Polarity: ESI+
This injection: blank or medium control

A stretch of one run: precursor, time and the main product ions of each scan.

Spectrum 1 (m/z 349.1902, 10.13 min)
strong (>30%): 347.186
medium (5-30%): 115.964 117.958 216.105 233.077 284.901 289.123 290.099 303.116 305.157 333.749 346.972 347.134

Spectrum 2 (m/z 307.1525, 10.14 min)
strong (>30%): 305.157
medium (5-30%): 307.155
weak (<5%): 138.901

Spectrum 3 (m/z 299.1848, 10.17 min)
strong (>30%): 299.184
medium (5-30%): 232.063 253.057 253.175 283.166 297.174
weak (<5%): 129.970 129.990 132.979 133.089 140.905 241.092 256.067 282.286 297.113

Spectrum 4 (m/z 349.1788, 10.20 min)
strong (>30%): 148.111 165.008 237.107 245.062 256.093 291.180 293.042 305.154 305.199 313.135 325.971 347.152 347.186

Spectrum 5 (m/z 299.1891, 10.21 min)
strong (>30%): 82.944 99.043 121.028 184.892 188.092 190.046 217.120 236.916 253.178 261.055 269.041 281.127 284.063 285.076 297.166 297.240

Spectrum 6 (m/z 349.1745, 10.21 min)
strong (>30%): 81.067 115.963 129.986 171.108 176.103 179.066 235.000 281.001 291.117 305.214 347.049 347.157 347.188

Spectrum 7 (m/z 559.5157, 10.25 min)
strong (>30%): 559.522
medium (5-30%): 90.976 101.073 152.920 193.090 281.294 282.284 320.906 347.085 436.065 557.402
weak (<5%): 123.075 218.064 223.098 253.097 256.033 256.958 330.847 350.672 374.244 392.161 409.218 462.798 502.008 521.987 539.411 556.261 557.091

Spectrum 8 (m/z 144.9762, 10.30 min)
strong (>30%): 121.965
medium (5-30%): 123.962 131.959
weak (<5%): 122.135 126.127 134.960

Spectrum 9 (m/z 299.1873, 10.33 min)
strong (>30%): 299.186
medium (5-30%): 89.061 133.982 185.042 185.890 230.992 235.032 253.178 283.179 284.099 297.151 297.211
weak (<5%): 163.079 279.282 285.078 297.271

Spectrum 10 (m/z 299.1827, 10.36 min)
strong (>30%): 299.182
medium (5-30%): 90.976 121.064 133.085 140.116 153.093 183.053 219.125 234.028 252.080 253.184 258.890 276.003 282.970 285.067

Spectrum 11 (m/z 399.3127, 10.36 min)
strong (>30%): 399.310
medium (5-30%): 80.944 115.962 130.100 161.014 217.109 237.097 238.950 267.129 284.814 291.130 326.983 341.162 343.221 366.992 370.976 379.003 379.307 397.099 397.289 397.341
weak (<5%): 133.972 227.279 311.151 330.989 354.904 367.193 382.402

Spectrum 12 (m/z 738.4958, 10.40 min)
strong (>30%): 738.507
medium (5-30%): 137.105 247.122 293.186 295.012 365.980 399.261 416.276 434.962 435.960 437.313 481.924 493.995 509.045 554.364 573.871 592.008 611.408 629.417 653.997 685.259 709.930 734.609 735.262 735.601 735.701 736.108 736.817

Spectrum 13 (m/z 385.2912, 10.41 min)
strong (>30%): 383.271 385.294
medium (5-30%): 80.949 135.001 160.952 174.129 177.097 179.073 216.923 217.041 251.129 255.120 277.030 312.884 318.999 382.994 383.234 383.310
weak (<5%): 383.168

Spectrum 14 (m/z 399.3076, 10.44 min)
strong (>30%): 399.310
medium (5-30%): 158.965 169.030 193.003 211.099 231.135 247.095 314.978 387.013 397.175 397.209 397.295
weak (<5%): 133.973 145.998 161.948 253.092 263.161 289.954 302.963 331.012 331.191 333.030 336.991 339.156 356.963 369.176 379.305 394.011

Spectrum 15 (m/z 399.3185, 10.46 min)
strong (>30%): 123.042 175.004 181.087 189.008 190.903 192.900 221.064 224.116 261.116 270.977 307.155 309.074 317.061 324.162 329.243 329.968 333.181 379.309 382.394 397.201 397.290

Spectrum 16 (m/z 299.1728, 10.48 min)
strong (>30%): 90.975 120.091 129.984 133.084 162.990 202.163 253.174 254.191 256.073 259.022 293.989 297.123 297.165

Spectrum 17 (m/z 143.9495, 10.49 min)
strong (>30%): 121.967 131.960
medium (5-30%): 84.081 85.075 115.963 117.980
weak (<5%): 114.956 127.972

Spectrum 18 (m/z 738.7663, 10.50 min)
strong (>30%): 158.966 173.114 243.030 331.002 336.969 372.186 395.913 409.763 442.926 449.792 457.960 503.241 512.331 533.002 554.074 642.429 647.440 661.778 670.958 692.984 710.225 720.176 721.355 731.176 735.466 735.748 736.506 736.829

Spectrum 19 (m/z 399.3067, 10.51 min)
strong (>30%): 399.309
medium (5-30%): 131.088 185.954 190.010 245.937 273.168 273.975 288.926 306.982 332.973 337.987 361.022 366.959 372.915 378.005 378.979 393.973 397.188 397.219 397.311 397.343
weak (<5%): 115.959 126.956 290.108 379.321 397.263
